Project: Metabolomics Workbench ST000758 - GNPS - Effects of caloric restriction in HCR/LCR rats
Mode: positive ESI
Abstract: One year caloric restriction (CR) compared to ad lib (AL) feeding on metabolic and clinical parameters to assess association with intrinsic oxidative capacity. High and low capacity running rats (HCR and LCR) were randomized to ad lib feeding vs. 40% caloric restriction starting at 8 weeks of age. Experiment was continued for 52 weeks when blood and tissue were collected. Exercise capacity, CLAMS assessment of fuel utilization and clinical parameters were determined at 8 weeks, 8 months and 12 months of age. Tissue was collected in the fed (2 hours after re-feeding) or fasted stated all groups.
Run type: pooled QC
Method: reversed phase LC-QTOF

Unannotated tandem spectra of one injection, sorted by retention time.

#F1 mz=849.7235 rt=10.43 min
847.0403: 47; 832.7440: 80
604.5356: 207; 603.5331: 86
578.5192: 428; 577.5159: 223
576.5034: 999; 575.5002: 713
552.5039: 659; 551.5007: 432
550.4891: 615; 549.4859: 389
548.4736: 40; 547.4698: 22
313.2731: 27; 263.2362: 28
239.2368: 24

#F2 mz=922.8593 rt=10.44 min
919.7919: 219; 905.7829: 61
904.8843: 77; 677.5856: 101
651.5586: 125; 649.5318: 543
634.8683: 253; 625.5118: 64
623.5106: 710; 618.6155: 310
617.9130: 138; 617.8902: 187
616.8935: 546; 615.9205: 124
615.8937: 498; 614.8912: 368
612.8867: 83; 603.5136: 89
601.5178: 196; 577.5127: 999
575.5055: 116; 549.4871: 315
264.2670: 62; 239.2342: 64
102.1294: 87; 88.1150: 109

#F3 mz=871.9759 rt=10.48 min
855.7620: 110; 854.8349: 207
854.7600: 58; 854.7390: 58
854.6775: 58; 784.5810: 999
614.6186: 66; 603.5526: 65
600.6187: 98; 599.5187: 109
599.4952: 239; 598.5991: 119
577.5212: 122; 576.4900: 319
575.5120: 175; 575.4905: 146
574.5850: 287; 574.5065: 69
573.4900: 483; 572.5790: 416
572.5561: 58; 551.5005: 234
537.4730: 77; 313.2682: 59
265.2666: 65; 252.2603: 141
250.2485: 119; 184.0712: 114

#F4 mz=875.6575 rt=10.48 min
872.9756: 100; 858.7596: 495
840.7494: 95; 604.5344: 266
603.5352: 132; 602.5197: 999
601.5162: 772; 600.5908: 28
580.5314: 30; 579.5318: 23
578.5189: 852; 577.5156: 722
576.5038: 908; 575.5007: 759
574.6611: 23; 574.4897: 58
573.4866: 32; 552.5040: 24
340.2926: 27; 339.2894: 45
314.2771: 28; 313.2738: 52
266.2565: 25; 265.2530: 47
264.2407: 44; 263.2372: 92
245.2266: 28; 239.2369: 31

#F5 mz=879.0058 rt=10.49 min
875.9687: 30; 861.7696: 261
843.7571: 43; 623.4965: 34
607.5452: 48; 606.5371: 76
605.5293: 649; 604.5261: 898
603.5233: 580; 602.5203: 263
601.5153: 96; 581.5263: 452
580.5255: 783; 579.5182: 999
578.5136: 998; 577.5092: 654
576.5037: 298; 575.5013: 125
265.2457: 32

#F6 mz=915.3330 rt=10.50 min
915.3292: 999; 896.8654: 14
614.8930: 17; 613.8877: 131
612.8830: 312; 611.8774: 491
610.8707: 472; 609.8637: 46

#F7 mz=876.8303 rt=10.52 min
873.9738: 40; 859.7640: 236
841.7536: 44; 605.5397: 98
604.5354: 71; 603.5260: 908
602.5208: 644; 601.5168: 176
581.5386: 33; 580.5371: 30
579.5243: 655; 578.5201: 616
577.5121: 999; 576.5049: 613
575.5007: 241; 574.4921: 33
553.5071: 23; 552.5076: 23
265.2510: 22; 264.2399: 26
263.2372: 24

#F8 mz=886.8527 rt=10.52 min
869.7592: 326; 868.8475: 564
632.6251: 78; 630.6161: 193
627.5363: 59; 615.5379: 71
613.5140: 212; 612.5986: 95
604.5998: 269; 603.5260: 206
602.5937: 83; 602.5302: 160
601.5189: 858; 599.5014: 186
591.5327: 67; 589.5168: 999
587.5022: 934; 579.5192: 114
578.5172: 68; 577.5142: 253
576.5041: 78; 575.4933: 62
573.4902: 57; 565.5181: 753
546.5232: 96; 339.2884: 58
287.2361: 73; 264.2693: 86

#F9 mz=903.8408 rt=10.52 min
886.7817: 490; 885.7772: 21
868.7729: 64; 630.5399: 141
629.5408: 111; 628.5347: 52
608.5562: 46; 607.5516: 61
606.5420: 564; 605.5392: 698
604.5297: 999; 603.5238: 942
602.5177: 617; 601.5097: 316
600.5038: 111; 599.5012: 27
580.5266: 60; 579.5251: 103
578.5187: 79; 577.5132: 50
340.2915: 22; 265.2470: 22
264.2407: 21; 263.2355: 21

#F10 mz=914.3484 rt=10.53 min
897.7697: 31; 896.8666: 92
896.7611: 24; 895.8657: 275
626.5179: 24; 617.5475: 59
615.6292: 52; 615.5334: 104
614.6047: 23; 613.8922: 153
612.8829: 433; 611.8769: 790
610.8715: 999; 609.8641: 824
608.8602: 103; 605.5390: 31
604.5266: 29; 603.5239: 31
601.5142: 84; 593.5380: 30
592.5388: 96; 591.5396: 42
589.5213: 24; 580.5350: 22
265.2714: 26; 264.2688: 48

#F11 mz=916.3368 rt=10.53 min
916.3369: 999; 614.8926: 19
613.8902: 171; 612.8842: 423
611.8765: 475; 610.8698: 47

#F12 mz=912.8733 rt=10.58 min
895.7699: 184; 894.8581: 505
830.7237: 25; 639.5280: 57
632.6300: 999; 630.6154: 220
628.6035: 29; 627.5327: 48
625.5168: 108; 617.5513: 22
615.5305: 104; 614.6191: 160
613.5171: 140; 612.5928: 22
611.4968: 40; 601.5147: 28
599.5016: 84; 593.5444: 40
591.5300: 460; 589.5175: 29
565.5192: 116; 544.5044: 69
327.2872: 22; 287.2357: 52
269.2245: 24; 264.2672: 200
262.2531: 23; 203.1783: 25

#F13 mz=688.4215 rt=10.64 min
431.0871: 39; 371.0914: 144
369.3481: 999; 367.3431: 161
243.2061: 29

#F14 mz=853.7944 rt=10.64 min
853.7925: 999; 851.0642: 11
608.5596: 8; 582.5451: 10
580.5266: 281; 579.5226: 342
578.5220: 161; 577.5175: 36
554.5110: 143; 553.5071: 200
552.5025: 122; 551.4980: 42
550.4882: 10

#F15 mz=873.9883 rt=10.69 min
856.8507: 254; 856.8015: 159
856.7628: 106; 856.7396: 95
786.6201: 101; 786.5999: 476
601.4874: 159; 600.6078: 239
600.5333: 53; 600.4991: 628
599.4935: 239; 591.5375: 53
591.5110: 44; 578.5270: 243
577.5355: 78; 577.5084: 87
576.5056: 806; 575.4958: 459
574.5973: 429; 574.5765: 130
573.4809: 52; 369.3498: 999
273.2528: 137; 259.2275: 35
252.2709: 52; 233.2232: 83
161.1318: 41; 135.1167: 50

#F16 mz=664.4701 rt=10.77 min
647.5453: 374; 647.5154: 90
629.4757: 133; 608.3983: 261
496.2597: 157; 369.3792: 203
369.3493: 999

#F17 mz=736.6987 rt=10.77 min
736.6895: 904; 719.5673: 95
701.7367: 47; 701.5652: 98
701.5423: 24; 676.8702: 46
449.2923: 47; 195.0052: 25
178.9990: 40; 88.1126: 999
88.0744: 58

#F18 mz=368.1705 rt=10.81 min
351.2325: 410; 351.1359: 308
333.2930: 300; 333.2756: 999
281.1044: 214; 273.2634: 271
260.2439: 177; 145.1010: 220
135.1141: 191; 102.1328: 350
102.1290: 111; 101.0623: 110
95.0905: 213; 88.1165: 257
88.1108: 51

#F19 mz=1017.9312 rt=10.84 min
1017.9305: 999; 1000.9434: 15
935.8179: 26; 935.7851: 8
911.7902: 9; 904.8276: 9
898.9349: 13; 883.8047: 8
883.7567: 25; 737.7010: 21
737.6881: 9; 729.6630: 8
649.5738: 10; 647.5844: 11
605.5413: 12; 603.5425: 10
369.3510: 364; 243.2126: 9
233.2235: 10; 161.1359: 8
102.1279: 23

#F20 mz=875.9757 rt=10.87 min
858.8975: 45; 858.8613: 39
858.7623: 210; 840.8464: 32
788.6055: 83; 604.5375: 153
604.5163: 27; 603.5308: 83
602.6340: 66; 602.5225: 747
601.5131: 381; 590.5538: 32
588.5392: 29; 579.5299: 161
578.5201: 797; 577.5159: 644
576.6024: 80; 576.5085: 999
575.4985: 466; 551.5029: 52
339.2785: 33; 313.2690: 55
263.2330: 49

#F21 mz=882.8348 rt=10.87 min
882.8276: 999; 879.9694: 14
609.5666: 137; 608.5640: 147
607.5554: 74; 606.5565: 26
583.5467: 55; 582.5386: 87
581.5336: 129; 580.5283: 116
579.5259: 73; 578.5263: 35
577.5255: 7; 553.5081: 32
552.5056: 30; 551.4910: 6

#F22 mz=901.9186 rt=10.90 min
884.9142: 151; 884.8730: 203
884.8108: 83; 884.7603: 182
883.8453: 31; 866.8005: 31
814.6270: 90; 628.5411: 44
606.5389: 52; 604.6564: 39
604.6296: 107; 604.5331: 666
603.5594: 51; 603.5357: 365
602.6219: 986; 602.5210: 999
602.4844: 43; 601.5193: 506
601.4933: 43; 600.6148: 39
600.4980: 96; 599.4934: 77
578.5144: 50; 578.4951: 38
339.2838: 32; 252.2680: 69
247.2436: 41; 184.0709: 28

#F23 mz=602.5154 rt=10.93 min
602.5123: 999; 252.2828: 99
88.1128: 297

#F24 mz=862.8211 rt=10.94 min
862.8151: 919; 845.7953: 263
607.5500: 23; 604.5336: 34
603.5410: 52; 589.5521: 973
579.5184: 56; 577.5471: 25
577.5181: 217; 563.5410: 999

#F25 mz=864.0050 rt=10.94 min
846.8298: 63; 846.7878: 163
704.8420: 33; 605.5456: 34
605.5231: 23; 604.5648: 34
604.5481: 23; 604.5220: 23
603.5317: 30; 592.5063: 23
591.5448: 23; 590.5533: 999
589.5591: 472; 578.5150: 231
577.5214: 155; 576.4968: 22
564.5425: 913; 563.5359: 423
561.4954: 22

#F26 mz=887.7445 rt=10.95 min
887.7415: 999; 884.8932: 12
786.6215: 14; 786.5934: 26
614.5679: 8; 614.5439: 11
613.5378: 12; 604.5365: 43
603.5543: 17; 603.5226: 15
602.5189: 97; 601.5202: 62
590.5626: 15; 579.5336: 280
566.5615: 33; 565.5494: 24
253.2510: 22; 237.0818: 18

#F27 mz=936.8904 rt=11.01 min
936.8835: 999; 933.8124: 13
919.8992: 17; 919.7635: 42
901.7277: 13; 661.6121: 14
654.5231: 7; 651.5238: 45
636.5989: 11; 635.5939: 8
634.5698: 11; 633.5643: 14
623.4963: 38; 608.5706: 7
597.5008: 7; 591.5748: 21
369.3431: 8; 339.2774: 10
88.1128: 124

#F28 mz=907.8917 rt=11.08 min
634.5788: 173; 633.5738: 80
608.5653: 538; 607.5617: 291
606.5499: 999; 605.5454: 521
580.5369: 27; 578.5169: 119
577.5158: 74

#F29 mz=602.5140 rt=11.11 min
602.5156: 999; 88.1134: 539

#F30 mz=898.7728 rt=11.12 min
898.7761: 999; 881.7580: 199
881.7252: 11; 881.6993: 33
627.5076: 28; 625.5142: 28
603.5202: 36; 601.5212: 442
599.5051: 255; 599.4631: 27
577.5326: 13; 577.5081: 62
265.2562: 24; 203.1757: 11

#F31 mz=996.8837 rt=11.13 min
996.8856: 999; 979.8941: 61
979.8632: 73; 979.7748: 24
979.7350: 73; 979.6887: 61
978.9776: 12; 961.7024: 133
938.8241: 36; 914.7953: 24
911.8035: 70; 699.6358: 163
698.6061: 21; 697.6141: 92
673.5905: 40; 671.4952: 30
647.5917: 30; 625.5046: 58
601.5208: 10; 599.5135: 48
599.4883: 43; 597.4880: 28
369.3541: 15

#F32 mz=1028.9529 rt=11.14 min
1028.9535: 999; 1011.8723: 53
762.0194: 44; 761.0235: 24
636.9774: 17; 636.9440: 144
635.9646: 72; 635.9358: 277
634.9445: 30; 634.9213: 100
632.9250: 15; 88.1134: 92

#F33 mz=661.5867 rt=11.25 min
661.5901: 999; 293.2427: 34
293.2271: 15

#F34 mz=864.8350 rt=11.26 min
864.8332: 886; 847.8070: 194
619.6139: 28; 605.5375: 30
593.5944: 27; 591.5689: 999
579.5310: 56; 577.5166: 182
565.5521: 730; 563.5377: 192

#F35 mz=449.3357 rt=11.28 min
449.3386: 665; 389.0908: 215
102.1271: 37; 59.0627: 999

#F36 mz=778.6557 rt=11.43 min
778.6577: 967; 761.7972: 58
761.6572: 53; 761.6217: 247
761.2930: 42; 760.6020: 50
743.7661: 33; 743.6212: 999
731.5955: 41; 725.6142: 41
719.4324: 24; 617.1845: 22
513.4232: 21; 507.3292: 82
491.3332: 196; 489.3220: 33
479.3031: 93; 473.3331: 140
473.3124: 39; 461.2902: 97
255.0564: 34; 239.0591: 39
237.0666: 23; 237.0443: 91
221.0470: 154; 209.0105: 32
193.0158: 34; 116.1445: 27

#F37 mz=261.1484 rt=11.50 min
201.0939: 212; 201.0667: 578
201.0247: 169; 160.0373: 151
160.0167: 113; 160.0083: 75
160.0001: 402; 159.0497: 188
158.9975: 508; 143.0509: 36
141.0350: 177; 141.0055: 272
140.0027: 212; 124.0312: 100
118.9715: 130; 117.9891: 32
116.9870: 97; 99.9792: 318
98.9753: 999; 91.0534: 142
88.1107: 56; 55.0536: 22
54.9866: 22

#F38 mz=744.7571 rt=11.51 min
744.7595: 999; 727.7823: 42
727.7303: 907; 727.4968: 42
684.3924: 102; 615.5871: 19
603.5410: 302; 464.5111: 28
447.5081: 49; 447.4865: 301
405.3788: 47; 298.2671: 67
289.2854: 53; 279.2274: 65
184.0718: 244; 153.1620: 38
97.1030: 23; 85.1006: 21

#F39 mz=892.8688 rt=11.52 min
892.8636: 999; 876.1459: 23
875.8377: 240; 875.7135: 104
857.7076: 157; 845.6889: 19
845.6681: 46; 827.6600: 107
815.6498: 22; 815.6014: 27
675.6607: 33; 647.6371: 129
621.6105: 54; 619.5986: 693
605.5482: 39; 593.5863: 539
593.5432: 19; 591.5674: 193
577.5205: 115; 575.3819: 27
563.5433: 50; 369.3575: 45
323.0885: 17

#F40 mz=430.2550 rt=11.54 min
413.3046: 206; 413.2329: 147
412.3698: 294; 374.3004: 84
366.9318: 83; 343.2993: 98
333.2957: 185; 262.9831: 47
248.1741: 91; 220.1335: 64
219.1379: 150; 204.1101: 103
192.1138: 134; 187.1087: 40
178.0885: 116; 177.0904: 135
166.0949: 423; 165.0907: 999
164.1097: 93; 163.1105: 37
150.0985: 53; 149.0986: 106
102.1306: 146; 88.1127: 594
71.0878: 57

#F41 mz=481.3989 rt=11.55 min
481.3950: 492; 464.3861: 675
463.3455: 180; 462.9036: 135
446.3859: 265; 421.1995: 257
420.9586: 193; 404.3484: 42
395.2419: 124; 377.1250: 162
373.9733: 363; 361.0172: 278
338.9688: 211; 300.9896: 516
291.0162: 142; 275.0100: 666
274.9773: 173; 256.9979: 585
256.9635: 326; 214.9565: 191
208.0295: 90; 172.9401: 165
102.1303: 190; 90.1213: 99
89.1170: 719; 88.1136: 999

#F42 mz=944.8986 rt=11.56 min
944.8923: 999; 927.9203: 18
927.8726: 139; 927.7920: 11
909.9136: 11; 673.6483: 77
671.6304: 364; 671.5709: 98
647.6277: 425; 645.6138: 543
643.5997: 22; 623.5788: 39
603.5391: 13; 601.5126: 88
577.5193: 27; 575.5011: 56
369.3488: 49

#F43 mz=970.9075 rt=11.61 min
953.8898: 305; 953.8368: 42
935.6723: 33; 875.5803: 28
863.5529: 56; 845.5394: 38
699.6619: 34; 697.6436: 124
673.6467: 745; 671.6295: 999
651.5979: 21; 649.5899: 21
647.6277: 47; 621.2896: 20
603.5266: 25; 601.5145: 156
599.5079: 39; 369.3566: 67

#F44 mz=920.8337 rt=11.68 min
920.8387: 999; 647.6386: 28
647.5766: 115; 623.5743: 923
535.4824: 32; 473.4309: 21
369.3526: 64; 257.2238: 28

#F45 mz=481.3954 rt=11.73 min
481.3933: 127; 464.3752: 519
421.0789: 178; 420.9711: 99
373.9613: 224; 361.0062: 55
338.9735: 53; 338.9592: 160
319.0005: 52; 318.9854: 206
316.9068: 274; 307.0452: 203
300.9827: 284; 275.0116: 479
256.9973: 139; 256.9644: 93
224.0617: 87; 223.0677: 86
214.9463: 127; 198.9541: 41
102.1267: 496; 90.1197: 192
89.1161: 786; 88.1129: 999

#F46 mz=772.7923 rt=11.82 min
772.7895: 999; 755.7616: 646
643.6324: 29; 571.6089: 29
545.5159: 13; 503.4714: 14
492.5596: 16; 492.5320: 32
475.5216: 301; 461.4461: 21
307.2566: 17; 298.2736: 33
279.2336: 34; 195.2088: 15
184.0720: 78; 153.1617: 16
139.1462: 13; 125.1310: 18
97.1031: 20

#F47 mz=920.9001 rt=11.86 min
920.8928: 999; 903.9270: 30
903.8696: 159; 903.7330: 24
885.9453: 35; 860.6196: 26
860.5927: 51; 782.5449: 25
675.6619: 95; 649.6445: 87
647.6282: 958; 623.5663: 53
623.4958: 48; 621.6151: 686
619.5955: 87; 601.5077: 28
599.5068: 38; 577.5156: 213
575.5007: 24; 563.5356: 31
549.4700: 25; 369.3502: 99

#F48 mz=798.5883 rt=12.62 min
798.5898: 293; 408.3162: 36
391.2840: 999; 279.1599: 105
261.1472: 27; 167.0345: 64
149.0226: 187; 113.1327: 20

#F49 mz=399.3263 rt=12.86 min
399.3250: 999; 382.3714: 62
381.3148: 215; 356.9803: 144
339.1581: 46; 339.1432: 16
338.9675: 674; 320.2066: 16
299.1577: 30; 296.2939: 22
294.9302: 15; 279.0538: 29
274.9762: 60; 269.1896: 14
256.9625: 237; 252.9554: 17
234.9037: 20; 199.0727: 34
180.9760: 29; 175.1140: 17
173.0967: 37; 102.1290: 20
88.1146: 35

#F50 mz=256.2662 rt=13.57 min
256.2634: 999; 239.1996: 16
239.1474: 208; 239.1290: 278
221.1934: 22; 221.1565: 17
195.9526: 32; 163.0756: 750
154.9764: 93; 133.0842: 34
131.9629: 21; 117.0925: 15
113.9502: 72; 105.0345: 268
102.0911: 17; 89.0599: 24
88.1122: 22; 77.0399: 46
59.0524: 51

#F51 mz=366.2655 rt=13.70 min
366.2627: 104; 349.2950: 54
349.2672: 50; 331.2560: 39
295.2304: 32; 279.0934: 999
201.0457: 122; 88.1132: 615
